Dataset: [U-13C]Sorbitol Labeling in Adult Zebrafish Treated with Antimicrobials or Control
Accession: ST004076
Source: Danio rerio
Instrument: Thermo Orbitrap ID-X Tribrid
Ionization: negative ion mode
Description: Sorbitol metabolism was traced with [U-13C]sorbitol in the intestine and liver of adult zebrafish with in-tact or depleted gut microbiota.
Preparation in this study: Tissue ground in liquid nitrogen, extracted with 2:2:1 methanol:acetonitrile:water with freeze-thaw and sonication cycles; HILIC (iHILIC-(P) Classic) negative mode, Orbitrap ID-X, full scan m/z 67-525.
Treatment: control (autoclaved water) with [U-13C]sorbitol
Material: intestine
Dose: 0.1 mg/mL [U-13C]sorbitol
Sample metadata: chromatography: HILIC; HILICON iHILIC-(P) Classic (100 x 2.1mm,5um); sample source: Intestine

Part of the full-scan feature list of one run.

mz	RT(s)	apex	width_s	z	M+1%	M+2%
159.077	419	6.6e3	11	-	-	-
125.900	419	2.8e4	10	-	-	-
127.051	419	9.9e3	7	-	-	-
179.056	420	1.2e5	2	-	-	-
141.021	420	4.8e3	5	-	-	-
161.046	420	4.3e3	2	-	-	-
141.020	421	1.2e4	8	-	-	-
87.046	421	7.8e3	9	-	-	-
155.046	421	5.0e3	9	-	-	-
267.098	422	5.8e3	11	-	-	-
132.039	422	1.3e5	27	-	-	-
132.868	422	9.9e3	18	-	-	-
128.036	422	4.6e3	4	-	-	-
123.902	423	9.0e4	44	-	-	-
143.035	423	4.7e4	2	-	-	-
134.895	423	3.2e4	7	-	-	-
71.014	423	1.3e4	4	-	-	-
181.071	423	7.3e3	4	-	-	-
258.982	423	4.1e3	8	-	-	-
119.947	424	9.1e3	8	-	-	-
131.031	424	8.3e3	6	-	-	-
94.981	424	4.4e3	3	-	-	-
103.004	424	4.3e3	24	-	-	-
260.980	424	4.2e3	8	-	-	-
125.900	425	3.8e4	5	-	-	-
179.060	425	5.8e3	3	-	-	-
255.235	425	8.9e3	4	-	-	-
180.070	426	1.0e4	5	-	-	-
157.125	426	4.9e3	9	-	-	-
131.038	428	2.5e4	17	-	-	-
211.028	428	1.5e4	10	1	8	-
163.040	428	5.1e3	6	-	-	-
238.025	428	4.2e3	8	-	-	-
262.070	428	4.1e3	9	-	-	-
95.014	428	4.0e3	12	-	-	-
179.060	428	1.2e4	4	-	-	-
179.061	428	1.0e4	10	-	-	-
367.106	428	6.3e3	11	1	19	-
125.024	428	5.0e3	15	-	-	-
360.131	429	3.4e4	6	1	12	3
359.120	429	8.1e3	10	-	-	-
102.056	430	1.0e5	5	1	2	-
211.030	430	6.2e3	8	1	19	-
311.098	430	6.0e3	10	-	-	-
181.060	430	5.1e3	11	-	-	-
144.038	430	4.7e3	14	-	-	-
163.041	430	4.1e3	4	-	-	-
71.014	430	9.3e4	13	-	-	-
179.061	430	1.1e4	14	-	-	-
87.009	431	2.2e4	16	-	-	-
240.080	431	1.3e4	16	-	-	-
217.005	431	1.1e4	11	1	11	-
162.049	431	6.2e3	10	-	-	-
115.051	431	4.0e3	10	-	-	-
215.038	432	1.3e4	12	-	-	-
215.027	432	8.5e3	12	-	-	-
103.041	432	5.0e3	3	-	-	-
152.996	432	4.4e3	12	-	-	-
215.025	432	4.4e3	5	-	-	-
131.031	432	4.0e3	5	-	-	-
214.066	433	3.2e4	9	-	-	-
159.077	433	7.5e3	7	-	-	-
180.072	434	5.3e3	8	-	-	-
125.900	434	3.6e4	8	-	-	-
217.038	434	4.3e3	11	-	-	-
141.020	435	6.3e3	30	-	-	-
180.032	435	4.9e3	7	-	-	-
94.926	435	4.7e3	10	-	-	-
87.045	436	1.1e5	8	-	-	-
105.019	436	6.4e3	10	-	-	-
217.035	436	9.4e3	16	-	-	-
131.040	436	4.6e3	9	-	-	-
125.900	437	4.9e4	2	-	-	-
215.027	437	7.8e3	3	-	-	-
275.056	437	6.3e3	7	-	-	-
120.039	437	4.8e3	5	-	-	-
189.089	437	4.1e3	10	-	-	-
131.039	438	1.1e4	12	-	-	-
164.035	439	4.2e3	10	-	-	-
88.041	439	8.9e4	8	-	-	-
103.041	439	4.2e3	5	-	-	-
125.900	440	5.8e4	15	-	-	-
180.030	440	2.1e4	11	1	9	-
189.088	440	8.3e3	10	1	12	-
174.958	440	5.7e3	27	-	-	-
134.865	440	5.6e3	5	-	-	-
136.893	440	5.3e3	5	-	-	-
179.052	440	4.4e3	5	-	-	-
94.925	441	1.6e4	11	-	-	-
112.052	441	4.3e3	13	-	-	-
101.025	442	1.0e5	11	-	-	-
123.902	442	1.0e5	5	-	-	-
68.996	443	1.3e4	15	-	-	-
136.863	443	5.7e3	3	-	-	-
215.027	443	1.4e4	7	-	-	-
275.054	443	7.6e3	22	-	-	-
134.866	445	1.0e4	8	-	-	-
175.072	445	7.0e3	18	-	-	-
197.809	445	6.8e3	11	-	-	-
275.056	445	4.0e3	10	-	-	-
